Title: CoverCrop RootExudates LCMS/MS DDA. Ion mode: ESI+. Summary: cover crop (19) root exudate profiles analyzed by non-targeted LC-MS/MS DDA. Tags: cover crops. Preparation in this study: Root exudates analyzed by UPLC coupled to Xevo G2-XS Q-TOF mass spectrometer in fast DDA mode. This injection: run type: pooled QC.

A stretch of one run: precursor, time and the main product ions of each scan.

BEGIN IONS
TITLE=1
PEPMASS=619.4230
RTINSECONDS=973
573.362 67
555.165 100
486.973 70
315.295 67
267.021 60
259.124 60
203.074 67
133.087 60
117.092 60
END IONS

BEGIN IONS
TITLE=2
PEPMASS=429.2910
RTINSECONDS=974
429.288 33
352.179 35
312.293 42
311.312 100
303.083 32
284.134 35
261.131 37
256.234 42
90.974 81
END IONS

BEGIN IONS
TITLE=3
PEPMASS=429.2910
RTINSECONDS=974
429.290 100
420.164 19
367.265 19
303.160 22
291.182 14
289.170 20
241.042 14
227.050 21
158.970 34
157.093 14
137.135 31
97.066 14
END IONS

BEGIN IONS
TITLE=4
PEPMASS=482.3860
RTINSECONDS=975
443.302 4
442.324 6
442.307 13
442.272 4
441.314 28
441.297 100
410.296 4
369.142 4
316.155 4
315.160 4
305.171 4
295.950 5
283.175 4
217.077 4
177.115 6
133.086 35
90.981 4
END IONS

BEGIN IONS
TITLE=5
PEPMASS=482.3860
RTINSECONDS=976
442.332 6
442.299 40
441.293 100
401.006 5
400.968 5
385.155 5
371.128 6
357.148 6
329.163 5
320.165 7
285.175 5
283.170 5
177.120 6
177.102 5
133.082 14
107.967 6
89.060 7
END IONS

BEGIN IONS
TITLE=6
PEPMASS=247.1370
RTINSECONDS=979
148.089 24
125.098 5
125.088 5
124.092 38
124.086 100
107.059 9
END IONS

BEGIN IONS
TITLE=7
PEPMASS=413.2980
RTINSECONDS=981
372.990 95
217.105 82
189.084 100
175.038 82
147.120 95
107.969 86
END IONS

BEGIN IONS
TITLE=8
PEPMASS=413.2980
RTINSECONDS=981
283.179 100
273.049 58
237.142 36
235.095 48
215.067 36
203.075 39
193.087 36
184.892 36
175.031 31
159.066 33
149.056 28
111.007 30
END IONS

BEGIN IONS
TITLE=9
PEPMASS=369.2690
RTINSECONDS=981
369.264 100
329.169 22
301.075 27
263.171 22
253.153 48
244.178 20
217.086 22
217.079 20
201.119 22
194.089 20
193.085 21
179.067 22
173.090 23
137.059 21
137.024 20
107.961 24
END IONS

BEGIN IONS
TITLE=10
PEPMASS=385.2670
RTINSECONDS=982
385.263 44
345.206 54
301.140 100
279.159 37
264.990 31
257.186 34
237.115 53
217.086 68
208.222 64
187.107 32
155.005 71
107.966 36
103.988 31
END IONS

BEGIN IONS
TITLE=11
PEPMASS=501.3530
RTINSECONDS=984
492.938 100
462.163 32
387.158 35
362.207 63
332.964 44
295.180 57
281.173 38
256.998 32
205.045 49
133.069 33
END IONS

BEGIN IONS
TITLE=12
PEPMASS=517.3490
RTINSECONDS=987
444.227 85
365.053 67
321.083 67
233.152 67
203.061 70
95.089 74
89.059 100
87.041 74
END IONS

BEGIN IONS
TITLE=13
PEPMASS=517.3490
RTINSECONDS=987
517.342 100
229.009 43
202.134 52
190.086 52
176.065 43
98.020 45
END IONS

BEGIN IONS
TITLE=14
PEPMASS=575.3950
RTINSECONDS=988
449.774 100
440.978 43
391.168 45
383.139 53
317.170 41
301.145 39
245.082 37
243.954 63
240.975 39
END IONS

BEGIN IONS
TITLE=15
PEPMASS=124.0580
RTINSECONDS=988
108.059 18
107.057 25
105.051 10
84.059 11
83.066 61
83.059 100
80.054 15
66.035 16
66.032 19
END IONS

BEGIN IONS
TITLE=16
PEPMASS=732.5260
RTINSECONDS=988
732.523 100
691.506 8
667.982 6
622.976 6
597.182 5
402.080 5
378.050 8
344.874 8
331.368 7
253.003 6
223.951 5
END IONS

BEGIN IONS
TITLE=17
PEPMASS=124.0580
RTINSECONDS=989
108.072 4
107.066 4
107.057 19
94.068 4
83.061 100
80.049 11
66.035 4
66.031 3
53.036 4
END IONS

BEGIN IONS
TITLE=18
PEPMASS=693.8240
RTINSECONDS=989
693.821 100
659.143 11
612.954 15
500.126 11
481.671 11
457.087 59
432.941 12
309.006 12
223.115 13
158.972 13
145.056 11
END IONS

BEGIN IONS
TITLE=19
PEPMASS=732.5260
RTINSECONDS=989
732.526 100
692.955 7
580.943 7
548.329 6
529.336 6
385.074 13
258.009 9
END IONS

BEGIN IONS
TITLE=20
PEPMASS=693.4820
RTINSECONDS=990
647.462 24
619.399 30
558.947 51
444.930 22
423.056 28
420.891 47
420.874 25
369.119 22
363.926 38
354.900 44
295.939 24
243.938 21
226.958 100
216.923 26
END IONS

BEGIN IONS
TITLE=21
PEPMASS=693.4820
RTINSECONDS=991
670.474 15
516.984 15
490.918 16
481.101 17
473.053 23
439.178 21
422.959 20
421.898 18
420.886 35
404.968 17
402.828 16
378.097 18
362.914 17
354.914 50
354.886 41
294.943 17
294.932 16
227.959 15
226.954 100
216.928 17
138.107 41
133.978 27
END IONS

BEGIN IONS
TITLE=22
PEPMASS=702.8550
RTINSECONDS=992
680.147 4
680.125 3
498.898 7
446.892 4
431.919 4
430.917 62
363.928 5
362.926 100
294.939 20
243.944 3
226.955 69
END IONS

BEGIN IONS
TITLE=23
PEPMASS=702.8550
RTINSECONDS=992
680.173 6
543.176 3
498.906 7
432.908 3
431.931 5
430.929 13
430.909 15
379.925 4
363.936 4
363.917 4
362.932 55
226.953 100
158.962 4
END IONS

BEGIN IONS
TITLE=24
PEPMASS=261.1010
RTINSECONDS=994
246.135 24
223.948 21
200.200 18
182.923 28
182.910 26
178.909 26
178.111 15
175.923 55
143.975 28
139.007 26
138.107 14
138.102 30
136.936 100
136.928 20
134.899 29
134.892 16
124.092 16
124.086 44
121.144 14
118.929 20
112.960 15
84.961 18
END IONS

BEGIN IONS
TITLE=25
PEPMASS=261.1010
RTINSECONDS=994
254.881 25
214.866 37
197.919 22
182.922 28
182.913 69
179.918 58
179.909 33
178.962 20
178.912 32
175.921 24
163.009 31
159.022 24
158.913 100
143.974 28
138.105 38
138.100 22
135.918 20
134.902 34
134.896 53
124.084 18
118.915 21
93.977 30
END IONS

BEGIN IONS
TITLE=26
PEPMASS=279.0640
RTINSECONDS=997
202.063 3
202.050 13
201.046 100
175.900 3
173.052 5
END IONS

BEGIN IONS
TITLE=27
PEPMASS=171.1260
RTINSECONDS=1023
156.079 9
113.967 6
112.965 20
112.956 41
89.944 100
89.938 76
88.984 6
88.953 12
84.962 8
72.946 9
72.940 33
72.936 10
72.046 5
71.930 83
END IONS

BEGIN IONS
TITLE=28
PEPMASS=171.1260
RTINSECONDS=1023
154.066 7
134.990 6
117.056 6
116.974 12
116.060 7
113.970 11
112.964 33
112.957 6
89.942 100
89.937 38
88.984 6
88.951 18
72.940 16
72.933 14
71.931 60
71.926 15
70.980 6
END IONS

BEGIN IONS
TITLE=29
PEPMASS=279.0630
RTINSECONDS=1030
202.050 10
201.047 100
173.054 6
END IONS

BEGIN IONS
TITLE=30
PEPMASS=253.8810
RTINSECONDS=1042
196.891 5
195.915 12
190.937 3
188.907 5
174.955 11
167.917 3
167.905 4
151.923 22
150.924 7
150.916 4
149.910 5
133.915 100
132.910 11
132.898 3
119.078 5
END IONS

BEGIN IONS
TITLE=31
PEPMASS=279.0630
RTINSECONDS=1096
202.062 4
202.049 12
201.055 33
201.046 100
173.052 6
END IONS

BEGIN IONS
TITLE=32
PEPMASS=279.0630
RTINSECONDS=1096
202.049 12
201.047 100
173.054 4
END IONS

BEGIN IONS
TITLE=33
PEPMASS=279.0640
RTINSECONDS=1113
202.050 11
201.047 100
173.052 3
END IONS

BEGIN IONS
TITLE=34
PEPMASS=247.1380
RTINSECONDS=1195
197.874 7
193.976 5
188.905 14
166.115 7
163.002 5
148.083 15
132.949 6
125.091 13
124.088 100
121.935 7
107.062 7
100.041 9
83.066 7
END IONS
